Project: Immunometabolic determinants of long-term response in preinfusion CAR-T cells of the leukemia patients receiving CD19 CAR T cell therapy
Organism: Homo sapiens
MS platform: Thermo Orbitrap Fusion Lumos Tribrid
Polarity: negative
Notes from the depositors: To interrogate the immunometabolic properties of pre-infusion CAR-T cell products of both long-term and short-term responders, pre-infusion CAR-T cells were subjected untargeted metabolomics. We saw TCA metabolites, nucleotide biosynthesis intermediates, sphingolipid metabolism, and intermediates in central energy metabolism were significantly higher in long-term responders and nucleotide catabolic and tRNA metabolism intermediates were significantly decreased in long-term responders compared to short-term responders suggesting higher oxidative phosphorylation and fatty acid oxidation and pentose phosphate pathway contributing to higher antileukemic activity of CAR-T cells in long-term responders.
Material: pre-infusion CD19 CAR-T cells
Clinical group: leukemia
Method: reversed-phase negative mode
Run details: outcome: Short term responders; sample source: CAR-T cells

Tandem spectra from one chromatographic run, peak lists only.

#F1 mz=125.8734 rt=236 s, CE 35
strong (>30%): 125.873
medium (5-30%): 72.060 105.935 53.966

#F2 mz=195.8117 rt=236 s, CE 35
strong (>30%): 160.842
medium (5-30%): 195.811 113.021 114.027
weak (<5%): 89.021 88.048 158.847

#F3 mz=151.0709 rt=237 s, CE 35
strong (>30%): 88.067 106.077 86.051 151.070
weak (<5%): 133.060 66.903

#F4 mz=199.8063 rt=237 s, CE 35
strong (>30%): 164.836 162.839 199.805 93.909 114.951 109.903 115.951 142.946
medium (5-30%): 110.910 137.898 96.941 136.944 85.041 110.933 98.956

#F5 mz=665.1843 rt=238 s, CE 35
strong (>30%): 665.181 96.969 346.055
medium (5-30%): 318.119 158.925 408.010 134.047 176.935 272.956 468.032 220.142 211.000
weak (<5%): 426.022 150.980 200.935 138.980 274.131 174.979 480.129 328.044

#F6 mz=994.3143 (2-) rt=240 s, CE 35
strong (>30%): 971.307 971.808
medium (5-30%): 707.224 758.239
weak (<5%): 869.273 383.118 545.171 890.282 1193.378 839.766 758.741 1031.329 1355.436 890.781 677.212 178.290 161.045 851.268 1517.475

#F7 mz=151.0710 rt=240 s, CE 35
strong (>30%): 88.067 106.077 86.051 151.070
weak (<5%): 107.050

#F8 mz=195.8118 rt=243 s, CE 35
strong (>30%): 160.842
medium (5-30%): 195.811
weak (<5%): 113.021 89.021 114.027 88.015

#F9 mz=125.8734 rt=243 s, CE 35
strong (>30%): 125.873
medium (5-30%): 51.952 105.858

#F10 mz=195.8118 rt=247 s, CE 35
strong (>30%): 160.842
medium (5-30%): 195.811
weak (<5%): 114.027 89.021 113.021

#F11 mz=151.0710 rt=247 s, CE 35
strong (>30%): 88.067 106.077 151.070
medium (5-30%): 86.051
weak (<5%): 109.041 133.060 107.050 123.045 148.007

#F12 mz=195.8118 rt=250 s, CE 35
strong (>30%): 160.842 195.810
medium (5-30%): 89.021 114.027 113.021 112.014 183.055

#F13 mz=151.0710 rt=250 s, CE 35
strong (>30%): 106.077 88.067 86.051 151.070
weak (<5%): 107.050 109.041 61.934 62.067 62.063

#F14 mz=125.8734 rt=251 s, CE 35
strong (>30%): 84.979 100.110

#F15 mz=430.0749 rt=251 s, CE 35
strong (>30%): 220.001 266.007 126.936 238.012 222.017 127.944
medium (5-30%): 82.946 217.986 176.012 221.009 173.996 89.941 192.007 98.941 340.079 189.991
weak (<5%): 384.069 87.925 165.075 116.952 218.994 402.083 204.991 310.021 72.009 123.946 83.954 292.010

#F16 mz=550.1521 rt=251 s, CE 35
strong (>30%): 386.083
medium (5-30%): 220.001 126.936 384.068
weak (<5%): 369.057 254.007 325.067 238.012 217.986 176.012 173.996 340.078 82.946

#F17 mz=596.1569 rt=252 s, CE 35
strong (>30%): 386.083 266.007
medium (5-30%): 220.001 222.017 238.012 384.067 126.936
weak (<5%): 325.067 176.012 340.078 369.056 82.946

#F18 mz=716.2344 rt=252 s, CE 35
strong (>30%): 387.090 386.087
medium (5-30%): 126.937 220.003
weak (<5%): 385.075 386.057 384.070 176.013 254.008 127.944 387.047 387.059 326.072 217.987 369.059 173.997

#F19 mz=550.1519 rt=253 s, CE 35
strong (>30%): 387.086 386.084
medium (5-30%): 221.008 403.085 126.936 220.001 165.075 292.010 310.020 385.072 127.944 415.110 218.993 295.032 326.070 143.939 254.007 196.948 167.885 148.048 173.971 478.143 77.029 104.102 369.031
weak (<5%): 232.142 140.993

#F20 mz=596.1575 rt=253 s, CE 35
strong (>30%): 387.087 386.084 266.007 267.010
medium (5-30%): 220.001 222.017 126.936 190.907 221.005 82.946 223.131 215.989 145.045

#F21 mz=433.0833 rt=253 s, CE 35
strong (>30%): 251.016 387.076 202.995 223.010 174.989 205.010
medium (5-30%): 343.086 192.999 84.946 83.939 165.074 203.007 249.013 341.071 102.933 200.992 117.053 148.048 111.945 267.001
weak (<5%): 429.437 149.021 174.943 158.971 193.855 200.936

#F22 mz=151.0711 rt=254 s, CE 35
strong (>30%): 88.067 106.077 86.051 151.070
medium (5-30%): 133.060
weak (<5%): 118.899 107.050 109.040 65.935 82.030

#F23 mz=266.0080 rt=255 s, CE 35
strong (>30%): 149.627 219.845 149.634 149.620 149.613 149.640 149.607 149.647
medium (5-30%): 178.296 85.616 149.601 64.140 114.282 113.779 178.288 125.924 67.596 71.195

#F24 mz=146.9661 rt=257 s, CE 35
strong (>30%): 61.988
medium (5-30%): 58.959 102.948 56.943
weak (<5%): 59.013 100.933 102.932

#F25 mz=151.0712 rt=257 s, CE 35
strong (>30%): 106.077 88.067 151.070
medium (5-30%): 86.051
weak (<5%): 133.060 85.953 107.050 82.888

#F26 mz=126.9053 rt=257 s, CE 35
strong (>30%): 126.905
medium (5-30%): 83.050 80.917
weak (<5%): 50.035 77.003

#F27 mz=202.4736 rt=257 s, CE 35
strong (>30%): 116.928 164.836 99.937 87.009 101.045

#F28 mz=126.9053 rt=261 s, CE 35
strong (>30%): 126.905
medium (5-30%): 65.998 80.917
weak (<5%): 82.946 88.865

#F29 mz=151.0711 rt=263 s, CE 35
strong (>30%): 88.067 106.077 151.070 86.051
medium (5-30%): 133.060
weak (<5%): 63.989 78.963

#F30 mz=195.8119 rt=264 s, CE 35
strong (>30%): 160.842
medium (5-30%): 195.811 130.992 89.021

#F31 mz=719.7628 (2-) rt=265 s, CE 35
strong (>30%): 719.761
medium (5-30%): 128.035 149.626 149.633 149.618 185.057 149.611 149.641 710.760 291.099 127.051
weak (<5%): 711.253 693.805 281.285 149.605 524.675 149.598 388.236 167.046 178.295 315.292 894.580 235.258 366.694 402.127 149.647 216.517 221.646

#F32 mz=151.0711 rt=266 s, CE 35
strong (>30%): 88.067 106.077 151.070
medium (5-30%): 86.051
weak (<5%): 85.027 109.040 123.056 52.012 104.060 123.045 88.987 79.997

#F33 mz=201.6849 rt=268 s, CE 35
strong (>30%): 110.970 116.928 88.988 79.047 59.013 102.130

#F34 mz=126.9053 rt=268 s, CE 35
strong (>30%): 126.905
weak (<5%): 80.917 83.050 55.019 54.929 88.038 59.940

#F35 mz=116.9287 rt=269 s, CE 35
strong (>30%): 99.925 116.928
medium (5-30%): 73.029
weak (<5%): 59.013 99.008

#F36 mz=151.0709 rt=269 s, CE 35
strong (>30%): 88.067 106.077 86.051 151.071

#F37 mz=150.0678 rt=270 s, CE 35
strong (>30%): 87.063 105.074 150.067 85.048
medium (5-30%): 88.067 106.077 86.051
weak (<5%): 132.057

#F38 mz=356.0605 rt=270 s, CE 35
strong (>30%): 356.060 205.997 280.020 203.982
medium (5-30%): 235.028 158.989 223.000 161.004 207.005
weak (<5%): 175.991 89.941 159.997 176.999 236.035 311.067 74.024

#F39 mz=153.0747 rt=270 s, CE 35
strong (>30%): 88.067 108.081 106.077 153.075 86.051 90.071
medium (5-30%): 104.995
weak (<5%): 132.990 135.064

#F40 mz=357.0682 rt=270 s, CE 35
strong (>30%): 357.067 267.081
medium (5-30%): 104.062 106.077 223.000 339.057 265.065 312.074 196.017 178.007 207.005 159.996 249.070
weak (<5%): 175.991 310.059 294.064 206.996 204.990 162.012 194.002 204.981 348.849 281.022 308.965 88.067 203.821 276.833

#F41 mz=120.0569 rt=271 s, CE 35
strong (>30%): 75.063 61.020 120.057
medium (5-30%): 61.988 76.048 102.046 103.096

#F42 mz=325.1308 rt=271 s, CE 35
strong (>30%): 173.052
medium (5-30%): 151.071 106.077 146.070 88.067
weak (<5%): 191.050

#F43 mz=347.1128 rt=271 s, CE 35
strong (>30%): 173.052 151.071
medium (5-30%): 347.112 146.070 106.077 88.067
weak (<5%): 191.050

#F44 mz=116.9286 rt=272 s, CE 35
strong (>30%): 99.925 116.928
medium (5-30%): 73.029
weak (<5%): 59.014 99.008

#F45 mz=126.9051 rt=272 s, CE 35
strong (>30%): 126.905
medium (5-30%): 80.916
weak (<5%): 83.050 55.019 99.008 67.889

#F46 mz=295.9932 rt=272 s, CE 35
strong (>30%): 205.997 203.981 207.005 158.989
medium (5-30%): 89.941 159.996 250.995 204.990 161.893 117.935 147.969 223.005 161.005 101.941 204.979 100.933 295.991 124.886 126.100 146.134 57.032 191.899

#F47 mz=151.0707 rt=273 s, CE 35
strong (>30%): 88.067 106.077 86.051 151.071
weak (<5%): 133.060

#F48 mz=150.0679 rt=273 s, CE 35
strong (>30%): 105.074 87.063 150.067 85.048
medium (5-30%): 88.067 106.077 86.051
weak (<5%): 132.057

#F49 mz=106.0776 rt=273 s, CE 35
strong (>30%): 106.077
medium (5-30%): 65.014
weak (<5%): 64.019 61.020 56.993 94.944 54.083 85.042 56.060

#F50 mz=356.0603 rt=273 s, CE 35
strong (>30%): 356.059 205.997 280.020 203.981
medium (5-30%): 235.027 158.989 222.999 236.034 161.004
weak (<5%): 85.029

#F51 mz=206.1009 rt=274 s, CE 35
strong (>30%): 92.058 188.090 96.032 125.873 206.101
medium (5-30%): 148.048 160.841
weak (<5%): 57.046 165.074 86.024 185.050 167.822
